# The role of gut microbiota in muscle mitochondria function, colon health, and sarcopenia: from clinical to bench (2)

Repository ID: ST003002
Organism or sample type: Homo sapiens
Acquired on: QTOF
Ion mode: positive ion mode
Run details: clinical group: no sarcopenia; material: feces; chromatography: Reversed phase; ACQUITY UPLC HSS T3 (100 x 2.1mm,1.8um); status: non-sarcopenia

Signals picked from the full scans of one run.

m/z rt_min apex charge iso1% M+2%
289.1 1.14 1.1e3 - - -
348.2 1.14 1.1e3 - - -
258.1 1.14 9.4e2 - - -
200.1 1.14 9.2e2 - - -
242.1 1.14 8.3e2 - - -
140.1 1.14 8.1e2 - - -
126.1 1.14 7.8e2 - - -
201.1 1.14 5.2e2 - - -
375.2 1.14 4.2e2 - - -
248.1 1.14 4.0e2 - - -
318.2 1.14 3.8e2 - - -
152.1 1.14 3.7e2 - - -
126.1 1.14 3.5e2 - - -
72.1 1.15 1.1e3 - - -
130.1 1.15 9.3e2 - - -
126.1 1.15 8.2e2 - - -
220.1 1.15 6.2e2 - - -
89.0 1.15 5.6e2 - - -
141.1 1.15 5.6e2 - - -
278.1 1.15 5.4e2 - - -
302.1 1.15 4.6e2 - - -
148.1 1.15 4.6e2 - - -
268.1 1.15 4.5e2 - - -
129.1 1.15 3.2e2 - - -
145.1 1.16 1.3e3 - - -
172.1 1.16 1.2e3 - - -
330.2 1.16 1.1e3 - - -
84.0 1.16 9.3e2 - - -
274.1 1.16 8.7e2 - - -
302.2 1.16 5.6e2 - - -
284.1 1.16 4.9e2 - - -
341.2 1.16 3.5e2 - - -
342.2 1.17 1.7e3 - - -
237.1 1.17 1.0e3 - - -
104.1 1.17 1.0e3 - - -
337.1 1.17 8.9e2 - - -
295.1 1.17 6.6e2 - - -
267.1 1.17 6.6e2 - - -
314.1 1.17 4.1e2 - - -
232.1 1.17 3.4e2 - - -
